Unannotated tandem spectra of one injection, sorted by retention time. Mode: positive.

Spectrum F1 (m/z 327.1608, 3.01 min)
137.0591 / 1000; 133.0635 / 867; 325.1622 / 852; 325.1982 / 724; 295.1346 / 651; 293.2102 / 610; 309.1660 / 598; 311.2159 / 576; 153.0893 / 553; 275.1967 / 523; 309.2052 / 515; 107.0857 / 485; 165.1216 / 455; 139.0767 / 435; 211.1690 / 424; 183.1026 / 413; 167.1049 / 409; 197.1187 / 409

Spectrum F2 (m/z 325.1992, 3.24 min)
325.1999 / 1000; 323.1856 / 339; 233.1578 / 263; 264.1973 / 243; 149.0921 / 206; 109.0634 / 199; 289.1429 / 199; 163.1008 / 191; 308.2249 / 181; 187.1039 / 174; 125.0947 / 163; 149.0605 / 160; 307.1551 / 160; 307.1847 / 148; 221.1623 / 133; 249.1452 / 128; 167.0698 / 127; 159.1169 / 123

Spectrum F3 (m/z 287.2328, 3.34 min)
184.1709 / 1000; 287.2330 / 163; 185.1697 / 138; 233.1549 / 93; 183.0997 / 77; 161.9274 / 61; 124.0703 / 60; 111.0549 / 58; 151.1183 / 55; 95.0892 / 55; 251.1351 / 55; 251.1632 / 54; 252.1379 / 53; 185.2064 / 52; 179.0686 / 51; 206.0885 / 51; 252.1631 / 51; 184.9549 / 50

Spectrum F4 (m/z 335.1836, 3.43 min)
335.1846 / 1000; 149.0610 / 309; 150.0637 / 215; 333.1728 / 142; 167.0696 / 139; 300.1902 / 134; 319.1954 / 131; 139.1120 / 98; 299.1505 / 98; 299.1840 / 97; 301.1378 / 97; 283.1696 / 89; 327.6801 / 89; 107.0816 / 87; 155.1055 / 87; 176.0782 / 87; 271.0591 / 87; 151.0663 / 86

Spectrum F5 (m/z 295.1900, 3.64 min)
295.1865 / 1000; 167.1081 / 734; 183.1014 / 433; 293.1332 / 428; 195.0986 / 417; 261.1483 / 417; 277.1794 / 409; 153.0905 / 405; 117.0688 / 381; 151.1119 / 369; 293.1684 / 365; 175.1140 / 357; 145.0960 / 345; 209.1202 / 341; 158.0403 / 322; 223.1590 / 322; 203.1086 / 313; 97.0674 / 306

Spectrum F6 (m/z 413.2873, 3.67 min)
377.2672 / 1000; 209.1179 / 961; 191.1454 / 780; 155.1046 / 747; 296.2312 / 629; 378.2694 / 620; 394.2217 / 605; 411.2491 / 605; 85.0601 / 585; 395.2401 / 581; 375.2465 / 571; 395.2765 / 542; 95.0483 / 527; 396.2890 / 527; 396.2501 / 522; 125.0590 / 512; 380.2503 / 493; 359.2501 / 488

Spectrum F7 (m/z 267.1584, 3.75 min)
267.1591 / 1000; 183.1014 / 342; 121.0644 / 323; 233.1576 / 307; 135.1137 / 269; 165.0879 / 255; 99.0432 / 253; 249.1467 / 248; 265.1390 / 248; 231.1375 / 234; 115.0923 / 218; 181.1043 / 185; 105.0733 / 178; 162.0492 / 171; 209.1421 / 171; 174.0641 / 169; 208.0999 / 169; 145.0999 / 164

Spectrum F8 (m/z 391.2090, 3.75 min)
391.2102 / 1000; 389.2533 / 701; 389.1968 / 246; 359.2030 / 244; 245.1472 / 212; 373.1874 / 197; 215.0901 / 183; 377.2161 / 159; 127.0709 / 158; 181.0516 / 151; 121.1015 / 134; 291.1565 / 132; 335.2513 / 127; 209.1529 / 126; 99.0442 / 125; 173.1312 / 123; 213.1252 / 123; 235.0904 / 115

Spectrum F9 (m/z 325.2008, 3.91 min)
307.1911 / 1000; 149.0952 / 973; 215.1439 / 650; 95.0855 / 645; 306.2145 / 628; 245.1602 / 606; 123.0790 / 590; 194.1129 / 530; 291.1984 / 524; 183.1007 / 497; 169.0853 / 459; 275.1690 / 459; 309.2163 / 454; 265.1778 / 448; 115.9276 / 437; 137.0603 / 437; 179.1103 / 432; 109.0709 / 421

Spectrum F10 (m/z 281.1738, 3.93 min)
281.1773 / 1000; 95.0485 / 879; 177.0928 / 807; 99.0451 / 597; 153.0901 / 459; 189.1334 / 431; 99.0807 / 403; 146.1022 / 392; 220.1670 / 392; 86.0677 / 376; 111.0779 / 370; 190.0722 / 370; 133.0667 / 365; 245.1870 / 365; 127.0796 / 354; 81.0727 / 348; 122.0020 / 342; 247.1378 / 342

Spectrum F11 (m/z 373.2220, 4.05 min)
149.0588 / 1000; 207.0665 / 737; 109.0620 / 592; 197.1269 / 488; 191.1096 / 429; 371.1588 / 400; 371.2588 / 392; 141.0906 / 371; 296.2522 / 333; 371.2063 / 333; 153.0918 / 325; 107.0898 / 321; 143.1067 / 321; 185.0766 / 321; 227.1200 / 321; 199.1422 / 317; 125.0976 / 292; 132.1077 / 292

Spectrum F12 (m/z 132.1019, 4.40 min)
132.1042 / 1000; 86.0950 / 902; 87.1018 / 138; 113.0582 / 98

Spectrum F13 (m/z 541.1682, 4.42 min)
541.1707 / 1000; 538.3368 / 222; 539.3373 / 215; 483.1297 / 203; 335.1133 / 154; 193.1577 / 149; 489.3544 / 149; 507.3745 / 142; 143.1071 / 136; 323.1833 / 131; 155.1058 / 129; 277.0650 / 128; 353.1544 / 128; 183.1015 / 124; 491.3743 / 122; 207.0746 / 121; 295.1187 / 115; 233.0906 / 112

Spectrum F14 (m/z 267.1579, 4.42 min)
267.1567 / 1000; 245.0726 / 323; 236.0987 / 240; 234.0689 / 237; 161.0965 / 218; 109.0676 / 212; 223.1921 / 212; 249.1861 / 212; 115.9382 / 209; 163.1111 / 203; 108.0899 / 196; 93.0684 / 193; 171.1177 / 193; 191.1180 / 193; 95.0835 / 190; 147.1085 / 190; 97.0631 / 187; 187.1106 / 187

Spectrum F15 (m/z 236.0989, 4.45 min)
236.0966 / 1000; 189.1937 / 736; 227.1113 / 736; 163.0795 / 688; 141.1309 / 679; 228.0619 / 642; 209.0500 / 613; 165.0590 / 604; 176.0386 / 604; 199.0723 / 594; 161.0586 / 557; 135.1155 / 538; 189.1117 / 519; 207.1402 / 519; 123.0782 / 509; 219.1008 / 481; 83.0844 / 472; 119.1059 / 472

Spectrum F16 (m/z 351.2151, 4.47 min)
351.2160 / 1000; 349.1975 / 225; 335.2185 / 182; 315.1993 / 108; 316.2101 / 97; 278.2208 / 92; 335.1890 / 88; 183.0986 / 84; 195.1007 / 79; 211.1188 / 79; 299.2024 / 78; 119.0835 / 77; 107.0858 / 76; 125.0622 / 76; 177.1296 / 76; 275.1260 / 75; 310.3416 / 75; 107.0591 / 73

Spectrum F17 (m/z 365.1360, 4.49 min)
365.1359 / 1000; 363.2159 / 201; 125.0977 / 175; 205.1254 / 166; 347.2240 / 143; 99.0789 / 141; 275.2001 / 137; 363.2605 / 137; 175.1089 / 135; 330.2129 / 129; 351.1931 / 125; 227.1473 / 121; 237.0160 / 110; 339.8014 / 106; 363.1845 / 102; 271.2163 / 101; 166.0873 / 100; 168.1044 / 97

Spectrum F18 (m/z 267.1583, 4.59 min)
267.1551 / 1000; 249.1469 / 477; 135.0993 / 238; 133.0668 / 219; 99.0848 / 211; 127.0775 / 199; 149.0969 / 194; 249.1860 / 194; 109.1007 / 191; 233.1573 / 188; 231.1341 / 180; 183.0971 / 177; 259.1524 / 177; 135.0808 / 175; 131.1021 / 172; 133.0874 / 169; 141.0907 / 169; 188.1506 / 169

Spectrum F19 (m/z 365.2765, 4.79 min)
365.2767 / 1000; 307.2679 / 384; 151.0960 / 351; 347.2253 / 310; 262.2163 / 292; 201.1121 / 290; 237.1285 / 253; 93.0690 / 251; 291.1893 / 226; 222.1562 / 204; 183.1020 / 199; 275.1988 / 199; 329.1200 / 190; 244.1217 / 188; 191.1422 / 179; 95.0878 / 170; 211.0285 / 165; 250.1308 / 165

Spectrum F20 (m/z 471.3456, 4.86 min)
227.1278 / 1000; 435.2729 / 757; 453.2466 / 681; 137.1283 / 594; 149.0213 / 556; 193.0489 / 540; 453.3382 / 501; 293.2079 / 498; 163.1118 / 486; 437.2531 / 425; 228.1349 / 409; 245.1346 / 406; 469.2806 / 386; 125.0930 / 364; 161.1303 / 358; 223.1322 / 348; 469.3675 / 345; 283.1537 / 332

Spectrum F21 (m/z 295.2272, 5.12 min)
295.2296 / 1000; 95.0838 / 969; 167.1080 / 950; 279.2339 / 845; 277.2193 / 789; 261.2213 / 739; 277.1796 / 714; 233.2268 / 689; 151.1148 / 621; 93.0673 / 609; 109.1038 / 609; 243.2070 / 571; 137.0991 / 522; 177.1290 / 516; 165.0922 / 497; 279.1890 / 484; 108.0899 / 478; 179.1115 / 472

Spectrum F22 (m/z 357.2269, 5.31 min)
163.0747 / 1000; 337.7293 / 404; 357.2314 / 396; 323.2264 / 329; 270.2440 / 280; 84.0457 / 233; 98.1098 / 210; 188.1318 / 205; 188.0772 / 196; 149.0631 / 191; 179.0695 / 191; 307.2274 / 183; 173.1286 / 163; 105.0332 / 158; 221.1064 / 158; 338.7361 / 158; 339.3144 / 153; 137.1240 / 151

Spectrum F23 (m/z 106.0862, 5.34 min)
106.0859 / 1000; 88.0785 / 146

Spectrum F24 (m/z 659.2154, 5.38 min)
393.2206 / 1000; 394.2220 / 340; 227.0753 / 266; 623.2039 / 176; 453.1542 / 131; 397.1367 / 118; 171.0634 / 96; 233.1219 / 96; 415.1392 / 93; 454.1446 / 87; 117.0631 / 87; 268.2026 / 85; 289.2079 / 85; 335.2269 / 76; 183.0613 / 76; 288.1895 / 72; 349.1867 / 72; 657.3067 / 68

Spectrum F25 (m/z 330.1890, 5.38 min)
149.0258 / 1000; 105.0094 / 296; 295.1596 / 198; 277.1548 / 194; 279.1727 / 169; 311.1335 / 154; 95.0617 / 116; 315.0589 / 83; 296.1746 / 82; 119.0584 / 80; 293.1462 / 79; 161.0978 / 78; 297.1696 / 75; 179.1059 / 74; 257.2224 / 72; 120.0701 / 71; 117.0424 / 65; 270.1880 / 65

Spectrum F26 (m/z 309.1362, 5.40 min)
291.1308 / 1000; 137.0274 / 503; 193.0792 / 453; 151.0793 / 325; 293.1454 / 321; 138.0328 / 315; 175.0750 / 301; 273.1251 / 295; 245.1353 / 245; 151.0413 / 230; 207.0924 / 216; 292.1310 / 216; 194.0789 / 212; 155.0717 / 210; 149.0644 / 208; 191.0639 / 208; 137.0658 / 204; 147.0846 / 202

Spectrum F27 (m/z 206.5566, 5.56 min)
105.0322 / 1000; 179.0027 / 594; 176.0753 / 337; 160.9877 / 302; 83.0462 / 292; 204.0503 / 287; 187.1485 / 282; 162.1046 / 272; 162.1299 / 267; 123.0428 / 238; 167.1031 / 208; 124.1168 / 203; 105.8509 / 114

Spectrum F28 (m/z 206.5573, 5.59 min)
105.0310 / 1000; 195.0436 / 558; 188.0087 / 339; 180.0034 / 319; 197.0153 / 311; 164.0999 / 267; 190.0832 / 219; 186.0623 / 207; 160.9954 / 203; 161.0660 / 195; 150.0693 / 187; 160.0836 / 183; 124.9886 / 179; 165.1150 / 175; 172.0367 / 175; 179.0046 / 175; 191.1261 / 167; 187.1512 / 143

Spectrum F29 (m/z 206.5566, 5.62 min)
105.0324 / 1000; 160.9889 / 672; 162.9966 / 524; 93.0666 / 517; 109.0693 / 508; 204.0559 / 475; 149.0968 / 434; 104.0486 / 402; 137.1284 / 369; 188.0441 / 369; 197.0104 / 336; 195.0510 / 295; 182.9705 / 205

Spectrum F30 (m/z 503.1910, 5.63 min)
149.0600 / 1000; 193.0860 / 166; 337.1276 / 111; 293.1010 / 82; 150.0634 / 78; 501.3220 / 74; 105.0330 / 67

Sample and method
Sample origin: Homo sapiens
Mass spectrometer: maXis
Preparation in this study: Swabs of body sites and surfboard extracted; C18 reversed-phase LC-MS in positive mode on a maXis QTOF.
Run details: method: C18 reversed phase, positive mode, maXis; material: skin swab: Naval
Dataset: Surferbiome Ireland
Keywords: surfer, american gut
Accession: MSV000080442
